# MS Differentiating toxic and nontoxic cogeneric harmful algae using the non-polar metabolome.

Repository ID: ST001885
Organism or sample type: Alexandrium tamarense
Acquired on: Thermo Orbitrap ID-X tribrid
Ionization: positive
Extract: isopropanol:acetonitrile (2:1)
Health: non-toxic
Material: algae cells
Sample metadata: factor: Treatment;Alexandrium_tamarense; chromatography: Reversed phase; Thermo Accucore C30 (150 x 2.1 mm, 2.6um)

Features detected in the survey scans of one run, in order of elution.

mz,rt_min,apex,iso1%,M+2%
531.522,6.50,4.5e5,40,-
743.559,6.51,6.2e5,52,-
776.598,6.52,5.7e5,57,-
535.556,6.53,1.3e6,44,-
636.677,6.53,7.1e5,39,-
895.621,6.53,1.6e6,61,22
622.661,6.53,8.9e5,50,-
861.658,6.53,6.8e5,56,-
764.619,6.53,4.2e5,56,-
856.703,6.54,1.7e6,59,19
918.698,6.54,1.1e6,59,-
884.734,6.54,7.2e5,53,-
791.790,6.55,1.5e6,68,15
924.720,6.55,4.3e5,-,-
1144.769,6.56,1.0e6,57,-
879.600,6.56,9.9e5,-,-
1006.807,6.56,4.7e5,77,25
907.656,6.57,1.2e6,49,-
1004.734,6.57,1.0e6,54,-
840.671,6.57,6.6e5,41,-
937.711,6.57,4.1e5,-,-
964.739,6.58,2.9e6,73,-
892.645,6.58,2.0e6,58,18
826.713,6.58,1.4e6,49,21
868.645,6.58,1.2e6,76,24
934.749,6.58,7.3e5,77,17
978.776,6.58,6.3e5,62,17
911.674,6.58,6.3e5,-,-
852.671,6.58,5.9e5,50,-
1121.726,6.58,4.7e5,79,39
936.707,6.58,4.0e5,-,-
901.575,6.58,4.0e5,56,-
1016.740,6.59,7.2e5,70,18
912.677,6.59,5.8e5,24,-
1034.802,6.59,5.6e5,73,-
944.755,6.60,1.4e6,60,22
804.614,6.60,1.1e6,58,21
1142.787,6.60,5.9e5,104,-
977.684,6.60,5.0e5,68,-
964.724,6.60,4.9e5,71,-
1090.755,6.60,4.0e5,68,-
1000.818,6.61,2.6e6,67,28
921.679,6.61,1.1e6,43,-
756.635,6.61,4.4e5,-,-
478.389,6.62,2.7e6,36,-
748.567,6.62,2.1e6,57,16
458.420,6.62,4.5e5,-,-
753.522,6.62,4.0e5,51,-
928.760,6.63,9.8e5,73,-
808.095,6.63,9.1e5,63,-
971.695,6.64,1.6e6,63,20
338.342,6.64,4.7e5,31,-
551.503,6.64,4.2e5,-,-
994.771,6.64,2.3e6,72,27
886.713,6.64,1.3e6,60,18
392.288,6.64,1.1e6,-,-
666.687,6.64,6.2e5,47,-
924.765,6.64,5.0e5,-,-
852.540,6.64,5.0e5,67,-
579.582,6.64,4.5e5,42,-
1250.917,6.65,2.0e6,81,30
992.755,6.65,1.8e6,53,13
1369.821,6.65,1.1e6,66,29
1062.833,6.65,1.1e6,56,-
1386.848,6.65,8.9e5,65,35
822.682,6.65,8.5e5,58,18
1076.849,6.65,8.2e5,73,26
688.609,6.65,7.0e5,49,-
1196.927,6.65,6.8e5,76,35
1121.691,6.65,5.5e5,-,-
1168.802,6.65,4.6e5,73,-
914.687,6.65,4.3e5,-,-
798.640,6.66,3.2e6,53,17
1582.138,6.66,3.0e6,90,50
854.687,6.66,1.3e6,65,-
878.687,6.66,1.3e6,64,-
1142.953,6.66,1.1e6,56,-
1092.771,6.66,7.3e5,67,-
1200.901,6.66,7.0e5,101,49
850.713,6.66,5.4e5,54,-
764.640,6.66,4.3e5,-,-
1122.780,6.66,4.3e5,92,-
1164.832,6.66,4.2e5,105,-
971.774,6.66,4.1e5,-,-
984.765,6.66,4.0e5,73,-
800.604,6.67,2.9e6,55,12
972.729,6.67,2.2e6,67,16
922.713,6.67,2.2e6,70,-
862.713,6.67,1.8e6,58,18
950.744,6.67,1.3e6,66,30
1659.156,6.67,1.2e6,148,-
946.713,6.67,1.1e6,62,-
807.593,6.67,1.0e6,-,-
1144.802,6.67,8.2e5,81,34
772.573,6.67,8.2e5,42,-
1006.750,6.67,6.2e5,-,-
920.698,6.67,5.5e5,-,-
1178.847,6.67,5.1e5,57,-
959.752,6.67,4.7e5,41,-
844.703,6.67,4.4e5,54,-
